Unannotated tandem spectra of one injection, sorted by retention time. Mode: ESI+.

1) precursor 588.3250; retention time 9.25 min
{[588.3296,100%]; [315.1939,10%]; [547.1783,8%]; [547.2516,8%]; [433.2643,8%]; [194.9953,7%]; [260.2276,7%]; [243.1747,7%]; [547.3155,7%]; [392.4078,7%]; [501.3489,7%]; [189.1288,6%]; [512.2746,6%]; [357.1508,5%]}

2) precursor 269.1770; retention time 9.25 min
{[252.1819,100%]; [185.1203,90%]; [214.1287,83%]; [195.1143,69%]; [185.1288,57%]; [171.1060,55%]; [117.0706,52%]; [209.1295,47%]; [133.1115,43%]; [109.1052,42%]; [135.1161,38%]; [199.1258,38%]; [81.0781,32%]; [199.1348,32%]}

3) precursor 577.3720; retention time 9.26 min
{[560.4628,100%]; [389.2356,57%]; [437.1564,55%]; [349.1475,51%]; [560.4818,49%]; [455.0934,41%]; [531.4042,40%]; [531.2073,38%]; [201.1357,36%]; [200.1368,34%]; [265.1111,34%]; [451.0278,33%]; [413.3053,32%]; [214.1696,30%]}

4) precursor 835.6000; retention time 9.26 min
{[835.6053,100%]; [671.4853,40%]; [672.5040,19%]; [725.3759,7%]; [653.4673,6%]; [537.2397,5%]; [523.2924,5%]; [830.7401,5%]; [487.2542,4%]; [581.7567,4%]; [728.0717,4%]; [809.4770,4%]; [207.0744,4%]; [344.2051,4%]}

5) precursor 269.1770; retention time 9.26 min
{[129.0704,100%]; [181.0981,81%]; [170.0992,65%]; [121.1012,64%]; [184.1225,58%]; [252.1759,58%]; [199.1394,57%]; [195.1144,55%]; [254.1055,53%]; [214.1233,51%]; [252.1093,45%]; [251.1583,44%]; [199.1282,44%]; [91.0533,42%]}

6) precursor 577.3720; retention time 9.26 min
{[560.4613,100%]; [460.3310,50%]; [442.2892,41%]; [560.4924,26%]; [327.1494,21%]; [387.2407,21%]; [469.3330,21%]; [533.1253,19%]; [278.1635,19%]; [299.0674,18%]; [351.1410,18%]; [207.0654,16%]; [442.2100,15%]; [251.2216,15%]}

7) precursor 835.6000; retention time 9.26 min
{[835.6067,100%]; [671.4808,29%]; [671.5073,15%]; [809.7235,11%]; [367.1396,10%]; [672.4935,9%]; [691.7124,8%]; [573.2935,6%]; [719.4214,5%]; [794.2957,5%]; [755.1417,4%]; [821.1447,4%]; [249.0760,4%]; [509.4136,4%]}

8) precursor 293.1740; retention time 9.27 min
{[201.1712,100%]; [253.2405,84%]; [149.0271,83%]; [105.0711,66%]; [150.1434,64%]; [253.2172,61%]; [252.2313,57%]; [147.1131,49%]; [149.0167,49%]; [57.0677,47%]; [161.0891,47%]; [217.0443,46%]; [198.0965,43%]; [107.0961,42%]}

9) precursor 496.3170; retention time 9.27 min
{[184.0728,100%]; [104.1109,60%]; [478.3304,25%]; [104.1046,22%]; [415.1485,21%]; [194.0187,12%]; [414.1350,11%]; [355.1943,11%]; [351.1587,10%]; [414.1154,9%]; [280.1336,8%]; [316.9199,8%]; [295.1716,8%]; [369.1125,8%]}

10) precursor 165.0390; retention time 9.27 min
{[91.0514,100%]; [93.0701,74%]; [139.0559,68%]; [94.0631,42%]; [96.0881,42%]; [115.0517,42%]; [120.0765,40%]; [121.0684,39%]; [103.0497,35%]; [124.0883,34%]; [83.0643,32%]; [86.0099,32%]; [108.0601,32%]; [132.0587,32%]}

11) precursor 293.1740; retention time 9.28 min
{[149.0231,100%]; [147.1153,40%]; [252.2341,38%]; [252.2507,33%]; [149.0359,31%]; [133.1028,29%]; [190.0843,26%]; [253.0775,25%]; [229.0441,23%]; [243.2160,21%]; [135.1141,18%]; [109.9883,16%]; [177.0672,15%]; [207.0706,15%]}

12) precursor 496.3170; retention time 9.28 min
{[184.0780,100%]; [414.1165,22%]; [104.1075,20%]; [478.3189,11%]; [358.1690,9%]; [374.1137,9%]; [185.0808,9%]; [86.1021,8%]; [323.1681,8%]; [345.2462,6%]; [248.0518,6%]; [456.2715,5%]; [138.0976,5%]; [237.0886,4%]}

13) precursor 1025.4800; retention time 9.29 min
{[691.3193,100%]; [691.2876,19%]; [949.6154,18%]; [451.3737,13%]; [850.0155,13%]; [678.0119,11%]; [358.1524,8%]; [600.4227,8%]; [869.3333,8%]; [1008.5311,7%]; [709.2778,7%]; [594.2825,7%]; [980.3235,6%]; [566.2324,6%]}

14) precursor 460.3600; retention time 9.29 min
{[378.1800,100%]; [337.1477,43%]; [460.3660,29%]; [379.1753,27%]; [344.2082,13%]; [257.1744,12%]; [396.1976,12%]; [214.0441,10%]; [221.0898,10%]; [293.2601,9%]; [303.1257,9%]; [261.1388,9%]; [319.9543,9%]; [397.1846,8%]}

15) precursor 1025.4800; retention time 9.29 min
{[1025.4708,100%]; [691.3101,22%]; [617.3076,7%]; [692.3092,5%]; [691.2823,5%]; [761.9613,4%]; [981.3253,4%]; [575.2654,3%]; [729.3645,3%]; [373.1282,3%]; [744.3149,3%]; [357.1655,3%]; [944.1508,3%]; [1008.5502,3%]}

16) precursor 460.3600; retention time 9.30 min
{[378.1763,100%]; [460.3591,56%]; [378.1925,41%]; [379.1898,38%]; [337.1548,28%]; [379.1726,22%]; [443.2834,16%]; [377.1875,14%]; [421.2985,13%]; [425.1024,12%]; [434.6528,11%]; [381.3370,11%]; [311.2857,10%]; [230.2308,9%]}

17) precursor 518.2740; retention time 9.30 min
{[363.1773,100%]; [303.1596,56%]; [335.1898,53%]; [363.1891,35%]; [317.1363,34%]; [317.1490,25%]; [349.1586,25%]; [257.1141,22%]; [367.2159,22%]; [373.1430,19%]; [318.1498,18%]; [364.1914,18%]; [125.0671,17%]; [331.1544,16%]}

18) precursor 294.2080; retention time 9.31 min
{[100.0405,100%]; [182.1169,80%]; [83.0137,29%]; [228.0905,25%]; [278.1129,12%]; [277.2371,12%]; [217.0440,11%]; [139.0761,10%]; [149.1367,10%]; [151.1439,10%]; [129.0658,10%]; [191.1789,10%]; [172.1109,9%]; [210.1271,9%]}

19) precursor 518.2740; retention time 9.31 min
{[363.1820,100%]; [257.1179,57%]; [317.1426,52%]; [289.1419,39%]; [303.1609,30%]; [335.1844,29%]; [331.1609,23%]; [331.1491,22%]; [377.2002,19%]; [349.1655,19%]; [304.1670,18%]; [352.3216,18%]; [357.1468,15%]; [321.1772,12%]}

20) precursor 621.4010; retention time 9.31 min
{[380.2173,100%]; [560.2233,91%]; [540.1736,86%]; [580.3325,78%]; [561.3478,76%]; [547.3203,72%]; [604.4195,69%]; [493.2254,64%]; [489.3707,62%]; [594.4384,59%]; [250.1165,57%]; [399.2890,50%]; [600.3246,50%]; [440.1606,48%]}

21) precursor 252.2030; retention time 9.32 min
{[155.0923,100%]; [236.1506,82%]; [133.0972,74%]; [223.1048,70%]; [197.0921,61%]; [222.1186,58%]; [209.1292,57%]; [209.1209,55%]; [200.1318,53%]; [210.1207,49%]; [195.1113,48%]; [123.1170,48%]; [182.1049,43%]; [182.1553,42%]}

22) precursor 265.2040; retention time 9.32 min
{[177.0630,100%]; [79.0638,95%]; [168.0872,94%]; [149.0214,85%]; [149.0328,84%]; [84.9654,78%]; [208.1095,76%]; [205.1087,74%]; [248.1708,72%]; [249.1463,67%]; [196.1104,62%]; [209.0938,62%]; [181.0610,60%]; [235.0593,52%]}

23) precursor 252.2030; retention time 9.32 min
{[209.1237,100%]; [211.0605,88%]; [183.1069,63%]; [95.0874,51%]; [223.0932,51%]; [181.0952,46%]; [196.1257,44%]; [236.1353,42%]; [91.0575,41%]; [237.1479,39%]; [222.1330,36%]; [69.0697,35%]; [179.0577,35%]; [120.0958,33%]}

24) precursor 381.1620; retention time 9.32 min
{[341.2104,100%]; [259.0625,73%]; [259.0756,48%]; [311.1732,48%]; [340.1915,36%]; [163.1162,33%]; [291.1748,32%]; [339.2899,24%]; [317.2484,22%]; [313.7326,21%]; [258.8718,20%]; [295.1508,20%]; [322.2603,18%]; [111.1217,17%]}

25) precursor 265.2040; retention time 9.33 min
{[149.0270,100%]; [250.1608,81%]; [236.1333,73%]; [136.0787,63%]; [236.1487,50%]; [249.1502,42%]; [195.1206,40%]; [209.1084,37%]; [219.1824,37%]; [150.0297,36%]; [156.0750,32%]; [252.1820,30%]; [117.0719,29%]; [197.0967,27%]}

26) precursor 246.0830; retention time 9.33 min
{[187.1011,100%]; [186.0900,63%]; [124.0864,14%]; [144.0860,13%]; [124.0974,10%]; [145.0698,9%]; [120.0919,8%]; [148.0900,7%]; [205.0971,7%]; [206.0211,6%]; [231.1165,6%]; [143.0757,5%]; [188.1102,5%]; [231.1035,5%]}

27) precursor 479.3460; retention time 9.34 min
{[351.1318,100%]; [439.2554,35%]; [368.2414,30%]; [439.2887,23%]; [334.2980,23%]; [224.1693,21%]; [439.2383,20%]; [159.1347,19%]; [418.3429,19%]; [425.3370,19%]; [95.0895,17%]; [163.1481,16%]; [213.1780,15%]; [207.9902,14%]}

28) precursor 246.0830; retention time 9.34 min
{[187.0997,100%]; [186.0915,91%]; [124.0906,45%]; [145.0659,27%]; [187.1183,25%]; [124.0842,23%]; [231.1141,13%]; [145.1048,12%]; [205.1184,12%]; [106.0885,11%]; [121.0693,8%]; [188.1012,8%]; [231.1011,8%]; [131.0462,8%]}

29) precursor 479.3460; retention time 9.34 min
{[351.1313,100%]; [439.2576,49%]; [356.1277,32%]; [351.1440,25%]; [369.1519,25%]; [182.1008,15%]; [229.1202,14%]; [352.1326,13%]; [355.3390,13%]; [183.0871,13%]; [95.0949,13%]; [173.1017,13%]; [145.0982,12%]; [297.2115,12%]}

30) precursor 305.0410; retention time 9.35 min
{[264.2430,100%]; [244.1392,50%]; [264.2307,33%]; [265.2368,31%]; [177.0593,27%]; [119.0852,23%]; [259.0721,21%]; [138.0784,19%]; [207.0770,19%]; [216.1020,19%]; [277.1617,17%]; [288.0989,17%]; [257.8660,16%]; [119.0940,14%]}

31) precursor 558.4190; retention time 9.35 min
{[382.2874,100%]; [402.1850,77%]; [379.1999,72%]; [500.2712,66%]; [293.1565,64%]; [528.5148,64%]; [259.0246,60%]; [277.1798,55%]; [501.2352,55%]; [96.0775,51%]; [208.1999,51%]; [247.0294,51%]; [357.1935,51%]; [504.5075,51%]}

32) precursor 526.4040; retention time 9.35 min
{[363.1487,100%]; [287.1432,89%]; [230.1488,75%]; [210.0885,67%]; [386.1989,61%]; [487.2349,56%]; [487.2187,55%]; [408.2791,51%]; [238.1232,49%]; [521.6241,41%]; [508.4143,40%]; [409.2976,38%]; [436.1795,38%]; [177.1653,36%]}

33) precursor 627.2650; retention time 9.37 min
{[357.1565,100%]; [494.2906,90%]; [586.2509,59%]; [126.0649,57%]; [269.1996,52%]; [510.1796,46%]; [573.3877,44%]; [478.1946,43%]; [286.9845,40%]; [387.2058,39%]; [321.2468,38%]; [520.3024,38%]; [157.0564,37%]; [358.1750,37%]}

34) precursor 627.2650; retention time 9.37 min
{[627.2736,100%]; [609.2535,14%]; [559.3924,12%]; [319.2311,11%]; [359.7641,10%]; [335.0951,10%]; [250.2432,9%]; [285.0505,8%]; [357.1461,8%]; [217.1225,7%]; [467.2950,7%]; [331.0620,7%]; [155.0068,6%]; [359.2082,6%]}

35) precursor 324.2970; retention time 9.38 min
{[283.2182,100%]; [233.2317,77%]; [121.1091,71%]; [81.0691,67%]; [99.0762,64%]; [95.0866,63%]; [283.2030,58%]; [235.1059,52%]; [232.2015,48%]; [97.1091,44%]; [109.1001,44%]; [267.2604,43%]; [308.1603,40%]; [55.0554,36%]}

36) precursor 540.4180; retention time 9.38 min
{[236.1745,100%]; [355.2416,71%]; [500.1791,62%]; [499.3053,62%]; [346.9682,55%]; [505.2872,54%]; [357.1445,47%]; [441.9216,47%]; [161.0954,46%]; [425.7556,43%]; [221.0822,41%]; [505.3121,41%]; [316.1203,40%]; [460.2508,40%]}

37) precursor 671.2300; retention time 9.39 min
{[671.2294,100%]; [357.1468,26%]; [653.2327,19%]; [149.0271,11%]; [544.2732,10%]; [579.0353,10%]; [562.3019,10%]; [607.8295,10%]; [371.2306,9%]; [189.1209,9%]; [507.9858,9%]; [635.4758,9%]; [401.1906,8%]; [641.2708,8%]}

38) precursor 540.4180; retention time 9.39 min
{[230.1284,100%]; [505.3138,81%]; [219.2135,79%]; [425.7159,79%]; [479.2771,66%]; [270.1911,64%]; [494.2679,51%]; [184.1198,50%]; [268.1486,47%]; [147.1161,44%]; [180.1296,44%]; [368.2818,44%]; [157.1279,43%]; [270.3224,40%]}

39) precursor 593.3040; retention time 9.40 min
{[535.3253,100%]; [534.3029,65%]; [534.3907,63%]; [387.1498,49%]; [492.2607,47%]; [329.1935,46%]; [223.1773,43%]; [441.1473,43%]; [493.2344,42%]; [367.2440,41%]; [262.9225,40%]; [502.4113,38%]; [215.1172,37%]; [510.3477,36%]}

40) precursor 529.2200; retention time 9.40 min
{[366.3351,100%]; [469.2618,28%]; [522.3203,24%]; [381.2047,19%]; [493.3044,18%]; [381.2768,18%]; [359.1913,15%]; [359.1522,14%]; [333.1918,13%]; [340.2057,13%]; [471.3095,13%]; [381.1553,13%]; [293.1727,12%]; [433.2223,12%]}

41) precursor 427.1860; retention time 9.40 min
{[219.1864,100%]; [123.1271,85%]; [387.2449,62%]; [382.2678,43%]; [410.3822,40%]; [285.1914,37%]; [275.2789,33%]; [259.1340,31%]; [269.1481,31%]; [343.0532,30%]; [167.1085,27%]; [166.1263,26%]; [185.1438,26%]; [285.2869,26%]}

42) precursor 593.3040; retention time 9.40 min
{[338.1626,100%]; [557.3743,55%]; [348.2216,38%]; [332.1821,37%]; [410.7773,36%]; [490.1608,36%]; [552.3853,36%]; [381.2440,35%]; [79.0533,33%]; [107.0501,33%]; [553.0833,33%]; [465.2502,32%]; [517.6655,32%]; [417.1991,30%]}

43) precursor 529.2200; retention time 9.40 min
{[366.3362,100%]; [366.3533,85%]; [93.0691,33%]; [358.1738,31%]; [479.2551,30%]; [216.1736,29%]; [277.0693,28%]; [387.1918,28%]; [151.0830,24%]; [181.1288,24%]; [183.0798,24%]; [247.1066,24%]; [317.1717,23%]; [167.0461,22%]}

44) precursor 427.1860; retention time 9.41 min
{[193.0889,100%]; [274.1570,100%]; [91.0600,85%]; [387.2471,70%]; [289.1132,64%]; [374.3409,60%]; [123.1226,57%]; [386.2444,54%]; [391.3128,52%]; [391.1352,49%]; [283.1664,46%]; [406.2235,45%]; [147.0911,42%]; [179.1202,42%]}

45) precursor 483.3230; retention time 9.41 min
{[357.1458,100%]; [259.0256,94%]; [253.1371,71%]; [114.0980,70%]; [313.1808,67%]; [339.2888,67%]; [181.0804,65%]; [278.1846,65%]; [253.9868,62%]; [423.2441,60%]; [253.1498,57%]; [331.1864,56%]; [283.1732,52%]; [462.8238,51%]}

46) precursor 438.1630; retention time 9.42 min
{[357.1483,100%]; [394.2037,21%]; [392.2383,5%]; [394.2170,5%]}

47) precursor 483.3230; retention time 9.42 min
{[443.3647,100%]; [196.1143,82%]; [215.0565,72%]; [297.1638,53%]; [411.1255,49%]; [181.1796,44%]; [197.1060,40%]; [398.1559,40%]; [388.1911,38%]; [443.1741,38%]; [137.1355,37%]; [443.3468,37%]; [123.0432,36%]; [157.0872,36%]}

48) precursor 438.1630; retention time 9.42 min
{[357.1500,100%]; [394.2057,13%]; [224.9398,5%]}

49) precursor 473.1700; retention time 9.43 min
{[351.1302,100%]; [255.1745,19%]; [369.1381,11%]; [100.1207,10%]; [332.2054,8%]; [323.1969,7%]; [250.1611,7%]; [399.1296,6%]; [442.2788,6%]; [301.2157,6%]; [415.2845,6%]; [137.0654,5%]; [427.2691,5%]; [182.1508,5%]}

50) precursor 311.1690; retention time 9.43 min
{[204.0979,100%]; [232.8045,100%]; [135.1223,82%]; [95.0877,77%]; [271.2159,71%]; [223.1017,66%]; [81.0735,64%]; [129.0679,64%]; [109.1030,62%]; [114.0654,57%]; [93.0685,57%]; [83.0839,54%]; [186.0301,54%]; [269.2065,54%]}

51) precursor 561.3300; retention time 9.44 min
{[561.3336,100%]; [287.1313,84%]; [391.2079,80%]; [277.1466,72%]; [420.2209,66%]; [421.2319,63%]; [265.1350,55%]; [404.1641,55%]; [502.2480,55%]; [431.2866,53%]; [386.2386,49%]; [480.1741,48%]; [332.1114,46%]; [406.2044,46%]}

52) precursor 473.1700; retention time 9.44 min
{[351.1287,100%]; [249.0847,15%]; [427.2177,14%]; [284.3093,13%]; [391.8135,11%]; [433.2039,11%]; [337.2019,10%]; [386.1653,9%]; [392.1918,9%]; [293.1692,9%]; [357.1597,8%]; [188.0340,8%]; [245.1908,6%]; [339.2062,6%]}

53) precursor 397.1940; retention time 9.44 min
{[357.1513,100%]; [231.1372,71%]; [205.1505,15%]; [323.1780,14%]; [203.1408,13%]; [273.2044,13%]; [334.1883,10%]; [357.2012,9%]; [270.1898,8%]; [221.1204,8%]; [219.1733,7%]; [298.2080,7%]; [135.1208,7%]; [116.1063,7%]}

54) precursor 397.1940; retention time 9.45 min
{[357.1569,100%]; [357.1397,60%]; [231.1407,35%]; [217.1225,22%]; [277.1840,20%]; [213.1328,17%]; [203.1491,15%]; [357.1990,15%]; [147.1212,14%]; [204.1506,14%]; [133.0721,14%]; [270.1206,13%]; [197.1299,12%]; [245.1204,12%]}

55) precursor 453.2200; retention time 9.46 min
{[138.0661,100%]; [237.1113,42%]; [239.1260,35%]; [238.1161,9%]; [123.0446,5%]}

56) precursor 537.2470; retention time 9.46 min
{[414.1460,100%]; [262.1390,79%]; [339.3475,63%]; [351.8339,62%]; [441.1956,52%]; [496.2613,44%]; [161.1424,42%]; [199.0567,36%]; [410.3755,36%]; [313.1472,32%]; [496.2773,32%]; [321.2415,30%]; [417.1880,29%]; [433.2788,29%]}

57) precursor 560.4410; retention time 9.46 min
{[219.1771,100%]; [225.1830,94%]; [517.3956,86%]; [543.4746,63%]; [199.1512,62%]; [357.1470,59%]; [304.1981,56%]; [183.0588,53%]; [462.3857,49%]; [285.1986,44%]; [442.3625,44%]; [413.1831,41%]; [353.2836,38%]; [493.2642,37%]}

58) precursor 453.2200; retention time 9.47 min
{[138.0655,100%]; [239.1252,44%]; [237.1097,37%]; [238.1161,10%]; [453.2223,5%]; [371.1637,5%]; [353.1939,5%]}

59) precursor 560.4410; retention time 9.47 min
{[515.2910,100%]; [334.0174,95%]; [354.3275,93%]; [177.0954,87%]; [190.9465,75%]; [279.1236,73%]; [212.2074,62%]; [219.0938,54%]; [245.1172,54%]; [413.8748,54%]; [197.0896,48%]; [513.2822,48%]; [520.2499,48%]; [290.2026,46%]}

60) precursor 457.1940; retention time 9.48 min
{[335.1542,100%]; [376.1914,10%]; [376.1724,8%]; [358.1574,7%]}

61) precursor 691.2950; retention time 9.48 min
{[357.1467,100%]; [358.1593,28%]; [223.1549,14%]; [548.3178,12%]; [523.3102,11%]; [551.2831,11%]; [534.2949,9%]; [551.2673,8%]; [267.1324,6%]; [471.0913,6%]; [643.3265,5%]; [487.2355,5%]; [577.2100,5%]; [650.1826,5%]}

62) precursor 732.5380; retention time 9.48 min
{[691.3124,100%]; [117.0917,87%]; [175.1325,57%]; [692.3038,37%]; [233.1833,19%]; [527.2708,14%]; [666.3516,13%]; [691.2814,11%]; [291.2179,10%]; [173.1187,10%]; [115.0741,9%]; [159.1418,9%]; [358.1660,9%]; [175.1443,8%]}

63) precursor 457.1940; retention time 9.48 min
{[335.1518,100%]; [376.1733,21%]; [376.1874,7%]; [357.1468,5%]}

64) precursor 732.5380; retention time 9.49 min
{[692.3096,100%]; [117.0907,93%]; [691.3101,92%]; [175.1295,45%]; [233.1776,28%]; [732.5317,26%]; [691.2836,23%]; [175.1430,21%]; [59.0497,18%]; [445.2145,18%]; [715.5333,16%]; [594.2452,13%]; [115.0800,13%]; [407.3182,13%]}

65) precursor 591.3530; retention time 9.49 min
{[203.0818,100%]; [498.3124,84%]; [551.3323,81%]; [550.2295,67%]; [506.2640,62%]; [443.2432,58%]; [174.1271,53%]; [533.2523,52%]; [272.1047,51%]; [265.1039,47%]; [95.0898,46%]; [265.1245,40%]; [448.6906,39%]; [471.2276,39%]}

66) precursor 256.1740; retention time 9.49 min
{[171.1041,100%]; [256.1714,94%]; [242.1155,49%]; [185.1250,40%]; [138.0763,39%]; [227.1614,37%]; [161.1298,36%]; [238.1485,33%]; [154.0700,30%]; [170.0964,30%]; [200.1491,28%]; [172.1255,27%]; [243.1037,26%]; [166.0775,25%]}

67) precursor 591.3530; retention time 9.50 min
{[591.3519,100%]; [219.1842,43%]; [265.1095,42%]; [207.0661,26%]; [329.1591,22%]; [478.3101,21%]; [133.0914,20%]; [547.3958,18%]; [225.1569,15%]; [469.2945,15%]; [564.3442,15%]; [298.1065,14%]; [510.2125,14%]; [547.9180,14%]}

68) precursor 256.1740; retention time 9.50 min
{[171.1069,100%]; [241.1065,49%]; [171.1003,46%]; [242.1041,37%]; [199.1407,35%]; [242.1221,27%]; [213.1170,25%]; [159.0815,23%]; [213.0667,23%]; [185.1180,22%]; [240.0886,22%]; [187.1184,21%]; [107.0913,17%]; [137.0606,16%]}

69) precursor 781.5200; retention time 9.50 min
{[781.5290,100%]; [425.8109,7%]; [628.8735,6%]; [676.0111,5%]; [657.4306,4%]; [623.3042,3%]; [724.2782,3%]; [447.3806,3%]; [469.2704,3%]; [712.3644,3%]; [372.1718,3%]; [718.6646,3%]; [228.2179,2%]; [741.2478,2%]}

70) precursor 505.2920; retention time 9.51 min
{[149.0321,100%]; [125.1021,71%]; [469.3132,69%]; [399.2643,62%]; [464.2590,61%]; [223.1700,50%]; [381.3157,46%]; [466.2292,46%]; [446.2737,42%]; [445.3569,40%]; [307.1246,39%]; [443.3218,39%]; [373.1716,36%]; [424.1475,36%]}

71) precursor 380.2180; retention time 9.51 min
{[193.1022,100%]; [236.0662,91%]; [111.0454,84%]; [308.2982,79%]; [310.0761,77%]; [334.3116,77%]; [250.0888,70%]; [140.0036,67%]; [175.1064,65%]; [307.1692,63%]; [352.1925,63%]; [117.0728,60%]; [173.0078,60%]; [189.1096,60%]}

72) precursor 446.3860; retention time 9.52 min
{[296.3315,100%]; [291.1650,12%]; [297.3369,10%]; [263.1876,8%]; [340.3354,8%]; [365.2036,7%]; [355.1194,5%]; [259.1385,5%]; [131.0898,5%]; [293.1894,5%]; [295.0937,4%]; [376.0081,4%]; [173.1348,4%]; [329.2621,4%]}

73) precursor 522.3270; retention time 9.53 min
{[184.0725,100%]; [104.1062,74%]; [185.0774,64%]; [213.1641,55%]; [184.0848,48%]; [522.3334,45%]; [305.1655,43%]; [386.3235,31%]; [388.7079,28%]; [310.2929,26%]; [502.9709,24%]; [504.3627,24%]; [107.9702,24%]; [263.0984,24%]}

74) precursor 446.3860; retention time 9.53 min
{[296.3348,100%]; [296.3241,46%]; [297.3365,23%]; [217.1241,19%]; [361.2641,18%]; [380.6718,15%]; [247.1676,12%]; [291.1557,12%]; [263.0948,11%]; [310.2014,10%]; [247.1384,9%]; [263.1650,9%]; [296.2010,9%]; [323.1830,8%]}

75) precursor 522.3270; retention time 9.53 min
{[104.1130,100%]; [522.3260,88%]; [184.0780,60%]; [184.0664,41%]; [339.2916,34%]; [367.8260,30%]; [212.2142,29%]; [86.0942,28%]; [279.1904,27%]; [486.2644,27%]; [358.3220,26%]; [379.1849,25%]; [436.2346,23%]; [243.0771,20%]}

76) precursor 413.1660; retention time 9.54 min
{[151.0730,100%]; [111.0842,85%]; [179.1194,83%]; [325.1720,81%]; [305.1880,67%]; [231.0659,65%]; [220.0283,63%]; [247.0996,63%]; [189.1777,59%]; [258.2177,57%]; [327.1378,57%]; [204.1827,54%]; [298.1853,54%]; [209.0872,52%]}

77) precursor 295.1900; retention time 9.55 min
{[217.1262,100%]; [175.1526,85%]; [255.1878,83%]; [111.0511,78%]; [245.2400,76%]; [249.1504,75%]; [149.0618,73%]; [135.1133,71%]; [121.1059,69%]; [161.1040,61%]; [205.2071,61%]; [209.0975,61%]; [277.0764,58%]; [153.0648,56%]}

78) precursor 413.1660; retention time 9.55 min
{[413.1605,100%]; [373.1645,68%]; [207.0571,55%]; [140.9813,51%]; [385.1958,51%]; [396.3638,51%]; [149.0209,43%]; [123.0446,42%]; [355.0919,41%]; [89.8995,36%]; [223.1376,35%]; [287.1497,35%]; [105.0739,32%]; [279.2063,32%]}

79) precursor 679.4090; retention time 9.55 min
{[305.1090,100%]; [246.0538,83%]; [401.1922,68%]; [572.1870,68%]; [484.3291,64%]; [548.4441,59%]; [621.4276,59%]; [534.3961,57%]; [544.3228,55%]; [213.1620,53%]; [577.3055,51%]; [427.2088,49%]; [84.0884,47%]; [484.2638,47%]}

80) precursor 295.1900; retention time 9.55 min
{[236.1758,100%]; [137.1378,66%]; [185.1289,46%]; [221.1405,46%]; [180.0806,45%]; [175.1540,40%]; [281.2240,40%]; [97.0327,37%]; [209.0838,37%]; [217.1308,36%]; [95.0861,35%]; [191.1912,32%]; [266.2048,31%]; [267.2425,31%]}

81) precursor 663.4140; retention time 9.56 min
{[452.2158,100%]; [265.1897,89%]; [608.0925,82%]; [349.1889,80%]; [214.9930,71%]; [624.0027,65%]; [351.1497,60%]; [544.2140,60%]; [605.2013,60%]; [606.3907,58%]; [380.1550,55%]; [520.0153,55%]; [487.0672,51%]; [459.1954,49%]}

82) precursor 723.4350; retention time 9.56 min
{[390.2341,100%]; [536.6512,52%]; [592.1945,39%]; [679.3431,39%]; [682.9609,36%]; [599.2371,33%]; [647.4290,33%]; [519.8624,32%]; [567.2342,31%]; [419.1653,30%]; [566.7433,30%]; [420.1116,28%]; [589.3625,28%]; [189.1271,27%]}

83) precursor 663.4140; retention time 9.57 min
{[329.0443,100%]; [449.4799,71%]; [647.2051,70%]; [204.9821,64%]; [345.1519,64%]; [623.2869,63%]; [363.2227,61%]; [635.4915,61%]; [572.8096,58%]; [565.3820,54%]; [589.9979,51%]; [523.4506,49%]; [389.7394,47%]; [195.1420,46%]}

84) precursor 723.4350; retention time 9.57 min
{[360.1619,100%]; [705.3675,68%]; [534.2001,64%]; [608.7268,63%]; [392.0908,60%]; [557.9395,58%]; [677.1482,57%]; [681.4066,46%]; [279.1570,44%]; [319.1924,42%]; [678.5050,39%]; [372.2080,37%]; [706.3498,37%]; [510.2316,35%]}

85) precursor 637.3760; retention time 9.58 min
{[356.2948,100%]; [364.2869,100%]; [432.7231,98%]; [368.2931,90%]; [291.1580,86%]; [540.4706,75%]; [289.1704,65%]; [581.3528,61%]; [99.0434,59%]; [296.0962,57%]; [622.2952,57%]; [566.0811,55%]; [247.0596,53%]; [564.2543,53%]}

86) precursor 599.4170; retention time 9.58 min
{[133.0922,100%]; [133.0828,92%]; [177.1158,61%]; [101.0649,52%]; [89.0607,44%]; [89.0661,26%]; [412.1752,21%]; [553.2526,21%]; [344.2440,18%]; [134.0871,16%]; [291.1483,15%]; [481.3313,15%]; [302.0863,14%]; [177.1272,13%]}

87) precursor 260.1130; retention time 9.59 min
{[245.1195,100%]; [246.1238,15%]; [244.1114,12%]; [136.9300,9%]; [136.9384,7%]; [204.1022,6%]; [119.0813,6%]; [244.1040,4%]}

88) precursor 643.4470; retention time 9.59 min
{[133.0862,100%]; [89.0610,84%]; [177.1147,75%]; [133.0801,43%]; [133.0954,34%]; [177.1217,30%]; [141.1632,21%]; [221.1340,20%]; [400.3088,18%]; [117.0904,18%]; [373.3165,14%]; [302.0866,13%]; [440.6854,12%]; [87.0491,11%]}

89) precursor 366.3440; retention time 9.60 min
{[112.1107,100%]; [112.1176,40%]; [112.1045,30%]; [321.1749,15%]; [244.0638,15%]; [325.1602,13%]; [193.0835,12%]; [113.1198,12%]; [307.8664,12%]; [116.9681,11%]; [119.0883,11%]; [113.1130,11%]; [239.1008,10%]; [277.1399,10%]}

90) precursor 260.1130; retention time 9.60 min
{[245.1173,100%]; [245.1305,35%]; [98.1049,26%]; [246.1245,21%]; [159.0363,18%]; [219.1198,14%]; [244.1126,12%]; [246.1008,9%]; [147.1171,7%]; [93.0723,7%]; [158.9091,7%]; [162.9440,6%]; [171.0785,6%]; [214.1149,6%]}

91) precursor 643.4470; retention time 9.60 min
{[133.0840,100%]; [133.0917,97%]; [89.0584,52%]; [177.1158,40%]; [483.2118,31%]; [141.1717,29%]; [89.0642,27%]; [608.4229,17%]; [177.1049,16%]; [391.7361,16%]; [117.0935,15%]; [71.0823,15%]; [221.1360,15%]; [581.0687,14%]}

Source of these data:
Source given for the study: cover crops
Preparation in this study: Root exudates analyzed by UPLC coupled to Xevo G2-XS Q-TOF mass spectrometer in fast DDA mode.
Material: root exudate
Dataset: CoverCrop RootExudates LCMS/MS DDA
